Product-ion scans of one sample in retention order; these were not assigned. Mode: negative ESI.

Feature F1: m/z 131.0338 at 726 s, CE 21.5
71.0169=30
85.0643=27
87.0437=65
99.9244=24
113.0234=9
113.9248=100
131.0338=39

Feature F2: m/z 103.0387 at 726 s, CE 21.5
57.0331=100
59.0487=28
99.9244=15
100.9245=19
103.0388=51

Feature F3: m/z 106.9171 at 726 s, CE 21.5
52.9743=22
65.9972=41
71.0662=50
71.0711=83
71.0743=71
89.9240=36
106.9169=100

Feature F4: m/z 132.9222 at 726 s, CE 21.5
71.0641=2
100.9321=7
115.9194=100
116.9196=4
132.9222=18

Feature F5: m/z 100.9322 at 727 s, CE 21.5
99.9244=35
100.8971=1
100.9029=1
100.9247=25
100.9322=100
100.9646=1

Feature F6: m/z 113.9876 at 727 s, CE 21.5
59.0484=3
68.9943=100
69.9976=82
85.1100=4
86.1201=3
97.9299=27
113.9875=17

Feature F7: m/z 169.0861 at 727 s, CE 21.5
67.0872=3
71.0489=13
97.0642=5
125.0595=4
125.0959=100
141.0909=4
169.0860=41

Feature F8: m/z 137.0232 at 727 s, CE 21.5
70.0430=27
70.0471=67
93.0332=73
107.0942=11
137.0236=100

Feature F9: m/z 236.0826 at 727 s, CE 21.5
80.0541=11
82.9930=12
90.0093=12
91.9298=29
103.9191=25
174.0094=44
176.0242=81
178.0401=100
219.2122=12
219.2311=19
236.0832=27

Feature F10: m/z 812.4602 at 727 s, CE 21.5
98.9476=100
116.9273=11
198.7943=7
267.2346=9
277.2179=24
426.0949=8
616.4047=15
640.4018=8
750.2878=7
752.5210=41
776.4402=79
805.7583=8
812.4641=64

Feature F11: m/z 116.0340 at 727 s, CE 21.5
99.9243=100
100.9244=4

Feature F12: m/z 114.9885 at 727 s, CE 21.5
52.0126=2
59.0122=3
68.9942=17
71.0485=3
87.0892=2
97.9300=10
99.9243=100

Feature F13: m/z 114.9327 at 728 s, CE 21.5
59.0122=2
68.9943=19
80.9736=2
97.9299=11
99.9243=71
114.9327=100

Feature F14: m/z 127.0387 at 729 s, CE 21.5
83.0487=100
98.9729=17
127.0389=47

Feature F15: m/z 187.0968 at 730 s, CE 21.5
87.9456=1
99.9245=1
116.9272=1
125.0959=41
126.0992=1
142.8970=3
143.0706=1
143.1064=2
143.8975=4
149.1130=1
158.8921=6
159.8929=7
169.0860=3
187.0969=100

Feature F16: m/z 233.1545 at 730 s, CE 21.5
83.0484=1
159.0641=1
188.9419=2
201.9389=2
233.1540=100

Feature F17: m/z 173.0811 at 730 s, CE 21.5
59.0122=10
64.0796=2
99.9243=11
106.1039=2
111.0802=57
115.9195=11
116.9272=10
127.1116=5
129.0541=4
129.0905=6
145.0354=3
165.9656=3
173.0810=100

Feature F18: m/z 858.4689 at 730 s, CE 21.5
70.9291=2
100.9322=23
115.9194=76
116.9274=3
140.0640=2
144.9224=100
144.9584=16
156.1909=2
757.3970=3
802.4285=3
840.4143=3

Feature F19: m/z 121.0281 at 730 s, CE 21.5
65.2869=2
70.6390=5
70.6430=4
88.8472=2
90.7214=2
94.0284=5
104.3989=2
121.0282=100

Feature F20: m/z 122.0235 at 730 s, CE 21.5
94.0286=28
94.2353=4
94.8710=4
97.2628=10
97.2688=9
122.0235=100

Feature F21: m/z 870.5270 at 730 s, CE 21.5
81.1036=2
98.9377=15
112.9846=2
113.9249=35
115.9197=3
156.9800=100
158.8916=2
158.9746=7
172.8915=2
862.8240=2

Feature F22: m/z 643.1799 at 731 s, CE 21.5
70.9263=11
70.9302=14
100.9322=21
115.9192=53
152.9948=11
158.9744=100
220.8734=6
227.2018=9
279.2315=8
363.1947=24
381.2043=10
574.6044=7
597.1921=6
620.5667=6

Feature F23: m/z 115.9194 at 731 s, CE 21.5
99.9244=13
115.9194=100

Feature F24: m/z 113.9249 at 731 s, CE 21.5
54.8936=1
59.0487=1
68.9943=55
69.9976=47
97.9298=12
100.9219=1
113.9249=100

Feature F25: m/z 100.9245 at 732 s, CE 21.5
99.9243=35
100.9023=1
100.9246=30
100.9321=100
100.9658=1
101.0228=1

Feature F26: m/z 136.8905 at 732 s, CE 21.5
53.0577=3
70.8914=7
70.8956=12
93.0329=29
94.0283=3
136.8905=100

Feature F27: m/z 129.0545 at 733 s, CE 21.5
65.9893=14
75.9840=16
83.0491=17
85.0281=100
99.9244=98
129.0545=50

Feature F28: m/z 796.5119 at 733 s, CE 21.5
112.9841=4
251.2012=2
253.2169=3
277.2171=4
278.2209=2
279.2330=100
279.2654=2
280.2368=2
415.2256=2
516.2748=2
534.2823=3
709.4833=1
764.4844=4
796.5131=54

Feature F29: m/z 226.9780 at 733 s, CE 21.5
68.9941=10
112.9843=100
158.9739=4
183.1390=6

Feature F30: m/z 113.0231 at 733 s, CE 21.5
59.0487=1
68.9943=100

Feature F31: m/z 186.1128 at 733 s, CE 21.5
99.9244=2
125.0959=70
139.8877=2
142.0943=2
142.8975=10
143.1076=2
158.8917=13
186.1127=100

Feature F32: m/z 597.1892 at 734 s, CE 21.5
50.0630=2
100.9321=18
112.9843=16
115.9194=40
129.0543=3
158.9745=100
174.2203=3
217.8581=3

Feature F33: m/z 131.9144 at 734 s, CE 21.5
99.9244=6
100.9320=5
115.9194=100

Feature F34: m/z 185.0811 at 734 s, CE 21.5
59.0125=6
97.0653=5
123.0806=8
125.0963=29
140.8989=63
141.0909=100
156.8938=77
185.0814=64

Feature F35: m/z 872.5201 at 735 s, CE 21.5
65.9909=1
99.9242=1
100.9321=17
115.9194=40
125.9146=1
158.9745=100
198.7613=1
279.8177=1
355.9718=1
460.8254=1

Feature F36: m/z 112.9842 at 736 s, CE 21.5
59.0487=1
68.9943=100
112.9843=9

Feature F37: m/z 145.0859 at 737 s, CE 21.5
71.0692=2
71.0734=2
83.0487=3
99.0800=2
99.9245=6
100.9322=60
101.0594=3
101.9323=5
115.9194=100
116.9195=11
116.9274=5
132.9226=1
145.0860=3

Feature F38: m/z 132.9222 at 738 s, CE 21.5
71.0637=2
100.9322=7
115.9194=100
116.9197=5
132.9223=19

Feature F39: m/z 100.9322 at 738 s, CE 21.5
99.9244=32
100.8987=1
100.9246=27
100.9322=100
101.0227=1

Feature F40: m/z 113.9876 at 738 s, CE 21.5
57.0330=2
59.0487=2
68.9943=100
69.9976=82
70.0283=2
72.9535=2
97.9299=22
98.9200=2
111.9175=2
113.9876=18

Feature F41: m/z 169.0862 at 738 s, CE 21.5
57.0331=3
71.0487=8
83.0488=4
97.0643=7
125.0593=10
125.0959=100
126.0997=3
169.0858=48

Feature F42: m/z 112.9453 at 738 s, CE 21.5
59.0488=1
68.9942=100

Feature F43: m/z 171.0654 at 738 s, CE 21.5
59.0122=7
68.9223=59
68.9266=97
99.0804=9
109.0649=7
111.0798=7
127.0752=100
127.1114=17
171.0655=31

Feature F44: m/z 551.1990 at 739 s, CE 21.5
68.9943=8
70.8915=10
70.8957=4
85.9167=2
103.9138=3
112.9842=100
174.9136=3
396.2152=2

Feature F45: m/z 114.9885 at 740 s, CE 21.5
59.0124=1
62.0949=1
68.9942=24
69.1019=1
97.9300=12
99.9244=100

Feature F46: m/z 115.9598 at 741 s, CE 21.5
71.0700=6
99.9243=100
115.9605=5

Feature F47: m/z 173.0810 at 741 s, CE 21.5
55.9964=3
59.0123=6
99.9242=15
100.9321=7
111.0802=62
112.0839=3
115.9194=13
116.9271=16
127.1115=6
129.0546=3
129.0912=5
129.8780=14
129.9353=2
173.0811=100

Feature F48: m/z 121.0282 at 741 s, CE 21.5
61.0392=2
94.0283=9
121.0282=100

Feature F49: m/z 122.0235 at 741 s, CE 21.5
94.0283=35
95.0120=6
122.0235=100

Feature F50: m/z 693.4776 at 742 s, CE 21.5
70.0455=41
77.0543=10
78.9577=29
152.9947=66
227.2013=100
227.2225=9
255.2331=61
277.2170=73
279.2048=8
279.2332=86
413.2105=76
415.2259=84
431.2217=26
433.2361=36

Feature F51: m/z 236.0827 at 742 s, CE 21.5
54.9414=8
88.8719=10
91.9298=26
103.9186=28
135.9934=14
162.8930=9
166.0232=9
174.0082=20
176.0247=77
178.0402=100
190.9283=17
198.9908=10
204.9393=13
236.0836=18

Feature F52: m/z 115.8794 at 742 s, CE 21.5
71.0702=7
71.0741=5
99.9244=100
115.8777=6

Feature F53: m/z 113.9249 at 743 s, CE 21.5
57.0249=1
59.0488=1
67.9449=1
68.9942=57
69.9976=48
97.9299=11
113.9249=100

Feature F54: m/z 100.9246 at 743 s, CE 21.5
70.4981=6
100.9246=100

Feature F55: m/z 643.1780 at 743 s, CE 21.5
51.0465=3
100.9322=20
115.9193=50
138.1410=4
152.9951=4
158.9745=100
174.8802=3
209.0819=11
227.2010=9
283.3524=4
363.1944=9
451.3792=27
479.3758=9

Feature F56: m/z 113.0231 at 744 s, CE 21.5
59.0487=1
68.9943=100

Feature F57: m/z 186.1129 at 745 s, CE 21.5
97.9138=2
102.8530=2
120.9745=2
125.0959=52
127.8876=3
139.8875=3
141.9037=3
142.0940=3
142.8969=9
158.8925=15
167.8080=2
169.0859=3
186.1127=100

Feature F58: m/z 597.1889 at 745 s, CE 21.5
72.9966=4
100.9320=14
112.9840=14
115.9193=50
158.9745=100
376.4420=4
516.7274=5

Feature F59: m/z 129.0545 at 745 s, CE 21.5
57.0332=19
84.9838=18
85.0278=100
99.9243=61
101.0230=33
129.0543=42

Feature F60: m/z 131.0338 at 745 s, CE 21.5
85.0644=21
87.0436=45
98.9375=8
99.9242=29
113.0229=5
113.9249=100
131.0336=25

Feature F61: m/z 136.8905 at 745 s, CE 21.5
66.9303=2
93.0331=23
136.8905=100

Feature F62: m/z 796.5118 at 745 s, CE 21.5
71.0663=4
71.0711=12
71.0747=7
112.9835=4
277.2169=11
279.2334=100
280.2379=7
281.2482=4
628.5510=3
725.4672=3
796.5099=88

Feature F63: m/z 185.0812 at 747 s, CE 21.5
123.0803=11
125.0958=19
127.8876=8
138.8892=7
140.0872=6
140.8983=33
141.0909=100
141.9037=5
156.8938=65
165.1122=6
176.8701=7
185.0812=75

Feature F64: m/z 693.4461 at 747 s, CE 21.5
77.0543=9
78.9576=31
152.9948=71
208.9939=7
227.2017=93
255.2332=51
277.2174=94
279.2328=95
391.2277=8
396.0568=7
413.2101=89
415.2254=100
431.2199=21
433.2358=37

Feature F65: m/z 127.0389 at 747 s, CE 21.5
71.0629=30
71.0687=88
71.0728=61
71.0761=41
81.0332=32
83.0487=100
99.0438=25
127.0391=46

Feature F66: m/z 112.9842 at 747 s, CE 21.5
59.0488=1
68.9942=100
112.9843=10

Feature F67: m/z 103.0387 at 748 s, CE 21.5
57.0331=43
59.0486=13
68.8920=100
100.9242=8
103.0387=19

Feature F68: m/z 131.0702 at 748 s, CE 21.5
70.0441=36
70.0485=72
85.0647=50
87.0437=82
99.9244=31
113.9249=100
131.0703=81

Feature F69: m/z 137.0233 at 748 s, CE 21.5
69.9402=100
69.9444=20
93.0331=93
137.0236=82

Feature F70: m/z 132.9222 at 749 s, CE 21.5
71.0630=2
71.0671=2
100.9321=5
115.9194=100
116.9197=4
132.9221=18

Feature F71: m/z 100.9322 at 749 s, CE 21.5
87.0284=1
100.9322=100

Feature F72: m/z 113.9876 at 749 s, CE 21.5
52.9797=3
59.0486=3
64.9414=3
68.9942=100
69.9976=83
77.9438=3
97.9299=9
113.9875=17

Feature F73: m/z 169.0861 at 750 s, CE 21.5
51.9895=2
69.9385=3
71.0487=7
83.0490=4
97.0643=6
125.0597=8
125.0959=100
141.0910=3
150.9853=3
169.0861=36

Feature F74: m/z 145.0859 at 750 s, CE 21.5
83.0488=13
89.9067=1
94.1074=2
99.0801=7
99.9243=5
100.9322=38
101.0594=15
101.9322=4
105.9055=2
106.1304=2
115.9194=100
116.9195=12
116.9273=4
145.0859=14

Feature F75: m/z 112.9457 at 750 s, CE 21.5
59.0488=1
68.9942=100

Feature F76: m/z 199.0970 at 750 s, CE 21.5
66.8854=15
71.0679=32
71.0731=39
71.0765=28
73.0681=13
96.9250=23
111.0803=23
137.0963=19
155.1070=96
156.8938=28
166.8909=17
180.1590=13
199.0967=100

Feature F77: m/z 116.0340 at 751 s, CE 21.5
73.0279=7
98.0233=4
99.9243=100
100.9243=5

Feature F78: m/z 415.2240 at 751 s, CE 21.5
54.9504=95
75.9428=98
86.9728=86
191.9570=100

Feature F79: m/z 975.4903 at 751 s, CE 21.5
70.9690=2
90.9321=9
91.9298=8
100.8752=2
103.9299=3
146.9224=34
147.9197=22
149.9357=100
157.9402=3
192.9279=24
193.9260=75
244.2781=3
508.8841=3

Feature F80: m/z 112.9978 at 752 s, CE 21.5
59.0488=2
68.9942=100

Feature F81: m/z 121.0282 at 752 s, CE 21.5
69.3012=13
69.3054=42
75.4265=4
84.4280=3
93.4123=3
94.0283=6
107.9384=3
121.0282=100

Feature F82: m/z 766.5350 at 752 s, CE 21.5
168.0420=1
279.2330=100
486.2989=2
504.3097=6
766.5393=24

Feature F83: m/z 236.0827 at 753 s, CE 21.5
95.0650=11
103.9187=21
139.1055=13
174.0089=26
176.0245=60
178.0396=100
202.0505=11
219.2501=18
236.0838=24

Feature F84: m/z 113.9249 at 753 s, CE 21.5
68.9942=100
69.9976=83
76.0775=5
81.9384=5
97.9300=11
113.9250=92

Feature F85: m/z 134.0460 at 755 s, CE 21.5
60.0709=7
116.9195=100
117.9176=10
134.0459=100

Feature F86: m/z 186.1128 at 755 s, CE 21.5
53.9973=2
64.9559=2
125.0960=65
142.8970=3
158.8922=5
186.1128=100

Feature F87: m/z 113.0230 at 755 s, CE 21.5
59.0487=2
68.9943=100

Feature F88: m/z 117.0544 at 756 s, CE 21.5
71.0486=5
71.0645=5
71.0713=9
71.0748=7
73.0280=34
99.0070=6
99.9243=100
100.9242=16
117.0542=11

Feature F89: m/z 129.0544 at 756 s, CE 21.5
85.0282=100
101.0231=37
129.0547=37

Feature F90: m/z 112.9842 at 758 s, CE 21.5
59.0487=1
68.9943=100
112.9843=10

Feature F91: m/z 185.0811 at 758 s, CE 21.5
71.0677=12
71.0694=12
71.0732=17
96.1110=6
107.0398=6
111.0729=6
123.0804=9
125.0959=22
140.8984=20
141.0910=100
156.8937=45
185.0816=52

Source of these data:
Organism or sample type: Solanum lycopersicum
Acquired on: Thermo Q Exactive Plus Orbitrap
This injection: material: roots; strain: Moneymaker; treatment: control (no waterlogging); extract: isopropanol/chloroform/methanol lipid extraction; method: C30 reversed phase, negative mode; chromatography: Reversed phase; Thermo Accucore C30 (150 x 2.1mm,2.6um)
Dataset: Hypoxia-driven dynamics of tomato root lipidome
